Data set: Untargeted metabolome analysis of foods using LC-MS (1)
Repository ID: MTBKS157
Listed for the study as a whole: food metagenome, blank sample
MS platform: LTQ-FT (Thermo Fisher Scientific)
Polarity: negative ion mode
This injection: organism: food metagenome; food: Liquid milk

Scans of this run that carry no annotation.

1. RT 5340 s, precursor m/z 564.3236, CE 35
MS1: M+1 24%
504.4474, 100

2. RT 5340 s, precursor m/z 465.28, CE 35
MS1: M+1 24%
447.4983, 100
448.5158, 79
347.4279, 47
192.9457, 36
446.3244, 34
449.3278, 31
450.4153, 31
411.1451, 27
411.7476, 21
175.0399, 20
389.0200, 18
381.4111, 13
264.7919, 13
210.9770, 13

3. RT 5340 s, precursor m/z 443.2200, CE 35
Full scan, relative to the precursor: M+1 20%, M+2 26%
387.3480, 100
353.4163, 93
335.1292, 22
292.9908, 21
399.0629, 18
389.3649, 15
351.3479, 13
406.9638, 13
374.2385, 12
315.3112, 11
388.2655, 11
166.9632, 10
381.1049, 9
295.2363, 8

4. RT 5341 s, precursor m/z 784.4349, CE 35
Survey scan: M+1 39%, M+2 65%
454.2830, 100
748.4538, 38
738.0400, 5

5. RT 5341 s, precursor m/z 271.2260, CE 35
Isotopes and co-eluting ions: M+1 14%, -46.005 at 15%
225.2817, 100
253.2749, 92
227.0892, 15
98.9742, 13
235.1765, 11
251.2112, 10
243.1263, 10
211.1038, 9
209.2253, 7
177.1653, 6
167.1252, 5
155.1990, 4

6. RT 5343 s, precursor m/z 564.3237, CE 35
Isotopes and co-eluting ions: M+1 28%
504.3489, 100

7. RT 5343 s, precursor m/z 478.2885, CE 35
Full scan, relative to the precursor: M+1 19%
281.3406, 100

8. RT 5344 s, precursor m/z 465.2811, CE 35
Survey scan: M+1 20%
447.4421, 100
157.0499, 24
174.9926, 22
429.4096, 21
448.4969, 20
446.1703, 20
329.0222, 15
411.4387, 14
421.3017, 13
407.0888, 13
385.2913, 12
419.3786, 12
303.3164, 11
192.8044, 11

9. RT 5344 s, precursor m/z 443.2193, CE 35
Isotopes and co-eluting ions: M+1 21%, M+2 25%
425.1597, 100
353.1867, 77
293.0547, 65
397.4340, 48
335.2775, 38
407.2273, 16
355.3558, 15
369.9547, 14
400.8806, 12
185.0165, 11
381.2684, 11
225.0802, 10
388.6540, 10
418.3030, 9

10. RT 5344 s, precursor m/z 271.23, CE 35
253.1238, 100
225.1713, 100
227.0158, 33
235.1477, 26
155.0823, 18
196.9236, 12
241.2276, 8
198.9811, 7
251.0558, 7
209.0662, 7
171.1869, 5

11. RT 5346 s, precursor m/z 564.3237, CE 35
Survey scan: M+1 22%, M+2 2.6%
504.3499, 100

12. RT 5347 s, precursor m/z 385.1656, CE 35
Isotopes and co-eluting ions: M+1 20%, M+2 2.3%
305.2448, 100

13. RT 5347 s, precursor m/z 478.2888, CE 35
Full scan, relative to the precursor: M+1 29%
281.2594, 100

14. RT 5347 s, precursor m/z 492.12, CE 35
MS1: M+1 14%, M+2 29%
456.2517, 100
454.2105, 43
455.3086, 32
475.3614, 6
473.7609, 5

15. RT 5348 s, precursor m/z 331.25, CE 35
313.2778, 100
251.1967, 10
269.3201, 8
257.2783, 7
315.2682, 6
285.1232, 5

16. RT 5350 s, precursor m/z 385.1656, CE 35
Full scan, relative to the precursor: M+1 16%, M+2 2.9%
305.2743, 100

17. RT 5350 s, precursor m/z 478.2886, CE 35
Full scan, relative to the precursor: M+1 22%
281.2641, 100

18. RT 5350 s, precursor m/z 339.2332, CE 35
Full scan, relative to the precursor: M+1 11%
321.2469, 100
182.9938, 35
323.2421, 21
170.0948, 8
275.2675, 5
322.1558, 5
295.2705, 4

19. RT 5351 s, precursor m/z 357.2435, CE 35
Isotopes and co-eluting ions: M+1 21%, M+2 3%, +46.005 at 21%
339.2325, 100
341.3936, 12
323.3766, 7
299.2765, 5
297.2828, 5

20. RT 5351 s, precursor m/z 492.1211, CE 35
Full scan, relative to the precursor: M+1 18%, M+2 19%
456.2280, 100
454.1569, 43
455.3955, 21
457.3025, 4

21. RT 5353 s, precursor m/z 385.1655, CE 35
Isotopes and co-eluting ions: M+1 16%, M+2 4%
305.2191, 100

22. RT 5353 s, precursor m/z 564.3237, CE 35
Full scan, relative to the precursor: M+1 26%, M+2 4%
505.4127, 100
504.5895, 42
546.9677, 7
481.2291, 6

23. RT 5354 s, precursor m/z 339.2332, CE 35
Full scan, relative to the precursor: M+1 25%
321.2782, 100
182.9554, 49
323.2482, 43
183.8334, 8
225.2270, 4
197.0632, 4

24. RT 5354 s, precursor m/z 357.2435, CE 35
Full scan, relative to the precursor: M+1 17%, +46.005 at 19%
339.2831, 100
341.3172, 17
299.3300, 6
285.2237, 5
313.1143, 5
323.2268, 4

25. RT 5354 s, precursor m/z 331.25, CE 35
313.2766, 100
251.2371, 34
295.2325, 16
285.1415, 12
254.9636, 8
315.1882, 6
237.1346, 5
302.2388, 5
219.2439, 4
101.0837, 4

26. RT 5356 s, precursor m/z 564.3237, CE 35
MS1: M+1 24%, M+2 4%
505.2894, 100
521.3404, 6

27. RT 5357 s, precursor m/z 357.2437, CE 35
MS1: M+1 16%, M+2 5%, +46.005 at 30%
339.2378, 100
341.3567, 18
273.1444, 4

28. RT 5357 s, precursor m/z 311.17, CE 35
182.9804, 100
293.2990, 51
249.2963, 40
183.9425, 26
247.2181, 9
197.1131, 8
198.2060, 7
185.0099, 4

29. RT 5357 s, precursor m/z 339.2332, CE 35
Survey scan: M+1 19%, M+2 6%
321.2146, 100
183.0134, 47
323.2130, 25
183.9051, 11
295.1951, 8
252.9220, 7
322.3152, 6
197.0540, 4

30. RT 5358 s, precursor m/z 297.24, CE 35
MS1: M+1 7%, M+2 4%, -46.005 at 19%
279.2260, 100
182.9785, 82
261.9833, 35
184.1133, 19
280.3306, 15
251.2824, 15
233.1747, 9
281.1933, 9
238.9724, 9
225.1578, 9
197.9516, 7
196.8870, 7
220.9935, 6
207.1311, 6

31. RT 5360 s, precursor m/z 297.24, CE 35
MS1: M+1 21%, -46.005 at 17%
279.1963, 100
253.2936, 78
183.0375, 54
261.9656, 47
251.1373, 15
184.0907, 11
196.9859, 10
198.0320, 9
195.2289, 8
209.2014, 8
269.1151, 6
252.1256, 5
225.1071, 4
261.0196, 4

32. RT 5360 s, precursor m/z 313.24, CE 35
295.1693, 100
251.2962, 40
253.2393, 39
269.3068, 19
297.2353, 15
213.0624, 10
184.9666, 9
197.1389, 8
277.0772, 7
199.1526, 6
249.0471, 5
298.2990, 5

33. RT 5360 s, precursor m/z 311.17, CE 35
183.0045, 100
293.2305, 51
249.2215, 28
184.1077, 22
267.2563, 12
169.9242, 10
197.0955, 9
198.0348, 6
253.2949, 4
239.2020, 4

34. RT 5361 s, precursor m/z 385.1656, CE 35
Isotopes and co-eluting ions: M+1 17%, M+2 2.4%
305.2571, 100
306.3254, 96
368.3400, 4

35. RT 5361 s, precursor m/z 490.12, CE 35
454.1681, 100
472.2596, 6

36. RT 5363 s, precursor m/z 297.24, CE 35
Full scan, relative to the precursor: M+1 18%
253.2851, 100
279.1842, 99
261.8494, 45
183.0333, 44
251.2285, 15
195.0783, 13
184.0038, 12
237.2004, 9
225.1649, 9
223.2023, 8
280.2104, 8
281.3351, 5
252.2328, 5
197.2392, 5

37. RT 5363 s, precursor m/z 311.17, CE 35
183.0154, 100
293.2813, 44
249.2935, 35
184.0357, 15
267.2742, 15
197.0014, 9
247.2383, 8
198.0815, 7
170.0757, 6

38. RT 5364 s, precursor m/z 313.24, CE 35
295.1670, 100
197.2009, 33
267.2137, 30
199.1479, 15
297.2375, 13
184.9745, 9
277.2125, 7
239.1429, 7
227.7698, 6
281.0724, 6
113.0585, 6
233.0576, 5

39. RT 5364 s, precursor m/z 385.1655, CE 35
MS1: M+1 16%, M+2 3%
305.2477, 100
306.3394, 81

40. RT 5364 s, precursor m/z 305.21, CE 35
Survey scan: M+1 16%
287.2520, 100
261.2058, 5

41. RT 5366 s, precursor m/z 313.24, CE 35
253.2408, 100
295.2606, 98
269.1623, 30
267.1250, 23
213.1389, 19
185.0626, 16
297.2733, 9
255.1596, 9
235.0803, 8
255.9916, 7
209.2579, 7
217.1731, 7
277.2355, 6
269.9612, 5

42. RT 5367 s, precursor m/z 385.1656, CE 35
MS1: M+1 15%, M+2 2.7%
305.2180, 100
306.2454, 83

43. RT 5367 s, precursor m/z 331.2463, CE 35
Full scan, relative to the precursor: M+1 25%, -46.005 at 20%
313.3568, 100
263.1256, 6
235.1492, 5
284.9913, 5
314.2803, 5

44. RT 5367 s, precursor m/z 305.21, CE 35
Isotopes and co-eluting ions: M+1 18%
287.2492, 100
261.1579, 4

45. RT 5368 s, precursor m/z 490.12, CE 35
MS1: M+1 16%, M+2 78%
454.2122, 100
452.1711, 6
455.2435, 5
472.4050, 5

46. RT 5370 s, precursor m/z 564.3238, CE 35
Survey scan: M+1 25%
504.2872, 100
528.1928, 5
545.7238, 4

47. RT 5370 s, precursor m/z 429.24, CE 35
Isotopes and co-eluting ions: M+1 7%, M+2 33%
349.3160, 100
350.3155, 6
411.1116, 6
341.2715, 5
331.3526, 5

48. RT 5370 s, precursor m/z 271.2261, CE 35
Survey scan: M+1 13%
227.1528, 100
225.2809, 82
235.0114, 40
197.1428, 17
215.2369, 13
228.0045, 8
213.2614, 8
220.9986, 7
243.2601, 5
102.9898, 5
171.1734, 5

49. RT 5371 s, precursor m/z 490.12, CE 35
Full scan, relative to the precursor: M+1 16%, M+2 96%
454.2269, 100
455.1602, 5

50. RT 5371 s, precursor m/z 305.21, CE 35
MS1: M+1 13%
287.2637, 100
261.2331, 5

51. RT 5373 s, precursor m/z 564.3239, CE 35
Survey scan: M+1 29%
504.4330, 100

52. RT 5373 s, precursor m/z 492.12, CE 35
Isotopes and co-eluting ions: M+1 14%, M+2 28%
456.2331, 100
454.2410, 51
455.2407, 28
475.4176, 7

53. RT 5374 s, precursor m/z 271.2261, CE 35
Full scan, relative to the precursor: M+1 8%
253.1346, 100
225.2840, 85
227.0256, 30
235.2229, 25
255.1594, 16
209.2259, 16
243.0986, 12
111.0690, 8
197.1808, 8
241.1720, 8
229.1524, 7
155.1727, 6
176.0873, 5
211.2119, 5

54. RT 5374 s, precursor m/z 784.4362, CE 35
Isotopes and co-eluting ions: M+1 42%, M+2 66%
454.2657, 100
748.7083, 18

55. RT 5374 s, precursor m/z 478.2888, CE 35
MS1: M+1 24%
281.2393, 100

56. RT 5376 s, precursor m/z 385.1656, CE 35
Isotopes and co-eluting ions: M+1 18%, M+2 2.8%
305.2708, 100

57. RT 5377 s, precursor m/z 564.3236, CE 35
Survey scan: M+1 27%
504.4518, 100
527.9881, 4

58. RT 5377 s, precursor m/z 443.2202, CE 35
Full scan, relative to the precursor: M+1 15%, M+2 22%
387.4624, 100
424.9844, 63
389.3941, 58
407.0374, 52
317.2374, 31
353.2764, 29
285.1017, 21
293.1644, 21
385.4279, 15
335.3784, 14
388.3809, 14
397.3113, 14
175.9342, 14
177.9676, 13

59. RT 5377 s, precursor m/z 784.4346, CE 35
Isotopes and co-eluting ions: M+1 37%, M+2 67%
454.2379, 100
656.3307, 9
748.5853, 8
747.9604, 4

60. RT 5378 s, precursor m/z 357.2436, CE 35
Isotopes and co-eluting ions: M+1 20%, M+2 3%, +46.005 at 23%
341.3351, 100

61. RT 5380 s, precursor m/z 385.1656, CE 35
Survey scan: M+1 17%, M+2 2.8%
305.2348, 100

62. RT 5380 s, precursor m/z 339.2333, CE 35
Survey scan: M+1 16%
321.2798, 100
183.0010, 54
323.1855, 43
183.9946, 9
295.0695, 7
275.3045, 6
169.9699, 5
239.0691, 5
271.2708, 5

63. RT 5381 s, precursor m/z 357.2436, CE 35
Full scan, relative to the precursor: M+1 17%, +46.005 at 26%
339.2760, 100
341.2874, 16
323.3121, 8
299.2377, 7
201.1686, 4
321.2906, 4

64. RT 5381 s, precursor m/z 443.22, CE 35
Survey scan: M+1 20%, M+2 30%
387.4637, 100
425.1864, 97
353.3040, 75
388.9362, 63
408.0712, 43
355.2148, 42
359.1248, 34
397.3281, 30
407.0398, 28
293.0519, 24
237.0985, 21
329.1245, 21
405.4296, 19
251.1461, 16

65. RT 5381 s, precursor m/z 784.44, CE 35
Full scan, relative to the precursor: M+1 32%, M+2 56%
454.2338, 100
748.6193, 19

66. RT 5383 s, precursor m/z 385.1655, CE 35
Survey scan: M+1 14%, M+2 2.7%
305.2366, 100

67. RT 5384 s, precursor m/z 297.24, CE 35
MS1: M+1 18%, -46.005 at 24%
279.2109, 100
253.2213, 96
183.0876, 54
261.7716, 23
197.0582, 17
280.0627, 11
198.1437, 9
239.2534, 7
281.1613, 7
169.1288, 6
225.2221, 6
259.0740, 5
180.9415, 4
237.2114, 4

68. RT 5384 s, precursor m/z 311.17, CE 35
182.9490, 100
293.2091, 50
267.2840, 19
249.2621, 18
184.0306, 12
197.0571, 9
225.1773, 9
198.0769, 7
239.0938, 6
212.0465, 5

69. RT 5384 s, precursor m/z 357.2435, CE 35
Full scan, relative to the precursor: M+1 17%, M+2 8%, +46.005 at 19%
339.3048, 100
341.3864, 23
299.3554, 12
297.2548, 6
313.2539, 5
201.0605, 5
187.1514, 5
323.2585, 4

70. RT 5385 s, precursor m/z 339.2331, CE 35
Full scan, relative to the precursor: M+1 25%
321.2696, 100
183.0688, 64
323.2245, 58
184.1012, 7
275.1976, 7
295.0259, 6
197.0632, 6

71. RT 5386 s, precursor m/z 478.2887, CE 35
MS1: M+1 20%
281.3084, 100

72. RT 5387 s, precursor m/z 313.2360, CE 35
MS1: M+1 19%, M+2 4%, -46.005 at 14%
295.3134, 100
251.3039, 51
253.1575, 33
269.1485, 29
197.1332, 16
213.1706, 13
199.1401, 13
267.3106, 11
184.0212, 8
185.0330, 7
277.2335, 6
227.1425, 5
235.1802, 4
228.9501, 4

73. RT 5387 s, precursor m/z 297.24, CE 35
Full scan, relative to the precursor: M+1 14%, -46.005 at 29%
279.2069, 100
253.2531, 66
183.0841, 39
261.8582, 19
169.1524, 16
251.2506, 15
197.0443, 15
183.9983, 9
239.0193, 5
232.9501, 4

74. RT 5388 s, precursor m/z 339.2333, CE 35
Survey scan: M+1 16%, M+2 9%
321.2813, 100
183.0611, 37
323.2611, 35
184.0393, 8
271.1786, 7
295.2054, 6
311.2105, 6
303.1368, 4

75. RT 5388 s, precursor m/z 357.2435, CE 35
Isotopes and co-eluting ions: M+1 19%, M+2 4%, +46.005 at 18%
339.3886, 100
341.3376, 21
271.1603, 7
323.3941, 6
299.2406, 5
285.2841, 5
186.9707, 4

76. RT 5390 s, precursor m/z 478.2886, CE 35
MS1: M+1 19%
281.2604, 100

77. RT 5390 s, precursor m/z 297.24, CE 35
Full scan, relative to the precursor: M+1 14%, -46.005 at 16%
279.2624, 100
253.3192, 56
183.0434, 26
197.1770, 25
169.1420, 18
261.8835, 18
251.3035, 7
198.0227, 6
225.1231, 6
184.1875, 6

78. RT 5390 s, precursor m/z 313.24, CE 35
295.2625, 100
253.2078, 43
269.2247, 35
297.1841, 19
213.1891, 10
199.1401, 9
277.2546, 8
293.1443, 7
197.2312, 6
296.2398, 5
168.9680, 5
184.9684, 5
124.9745, 4

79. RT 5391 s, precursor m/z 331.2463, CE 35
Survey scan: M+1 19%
313.2104, 100
251.2570, 10
295.1093, 7
275.2026, 6
287.0868, 4
301.1594, 4

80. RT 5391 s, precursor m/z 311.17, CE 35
182.9689, 100
293.1131, 49
183.9980, 32
197.0096, 19
247.0410, 10
295.1374, 9
267.2146, 8
198.1013, 8
283.0659, 7

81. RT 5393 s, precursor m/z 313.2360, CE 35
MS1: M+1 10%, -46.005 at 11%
295.3112, 100
253.2790, 64
269.3393, 21
185.1050, 20
213.1463, 14
267.1837, 11
297.2618, 10
197.1368, 7
199.1330, 7
200.9042, 4

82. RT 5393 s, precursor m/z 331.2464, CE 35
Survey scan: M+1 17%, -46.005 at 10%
313.3157, 100
251.2119, 13
295.3683, 7
287.1901, 6
253.2249, 6

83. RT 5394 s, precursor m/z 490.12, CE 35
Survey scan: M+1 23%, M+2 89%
454.2293, 100

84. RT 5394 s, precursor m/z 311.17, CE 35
182.9814, 100
293.2106, 42
267.0752, 15
184.0723, 14
196.9476, 10
253.1620, 7
239.1468, 7
198.0251, 7
169.9814, 4

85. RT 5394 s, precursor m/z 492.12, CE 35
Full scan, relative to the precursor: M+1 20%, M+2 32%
456.2548, 100
454.2561, 36
455.4071, 35
473.4065, 4

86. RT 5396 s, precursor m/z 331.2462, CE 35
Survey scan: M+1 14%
313.3378, 100
235.1519, 6
287.2475, 5
295.2270, 5

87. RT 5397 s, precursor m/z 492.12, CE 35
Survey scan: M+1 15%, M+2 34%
456.4034, 100
454.2841, 88
455.7651, 64
474.6754, 12
473.2157, 6
457.4053, 5

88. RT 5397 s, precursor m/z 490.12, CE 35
454.2333, 100
471.5178, 4
472.4448, 4

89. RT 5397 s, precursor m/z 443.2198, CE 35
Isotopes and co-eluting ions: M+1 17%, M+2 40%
353.2827, 100
387.2999, 79
407.3584, 51
337.2434, 48
425.2881, 39
381.4265, 35
293.1343, 35
277.2904, 33
201.0626, 27
389.3610, 26
226.9557, 22
407.9761, 22
371.3322, 19
380.7516, 15

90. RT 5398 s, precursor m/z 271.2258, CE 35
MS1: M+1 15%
253.2147, 100
225.2684, 45
227.1588, 38
235.0606, 12
128.0969, 9
197.1461, 7
137.1357, 6
255.2989, 6
92.8916, 6

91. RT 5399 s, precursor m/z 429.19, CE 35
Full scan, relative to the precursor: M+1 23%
349.2964, 100
411.3336, 5
339.2529, 4
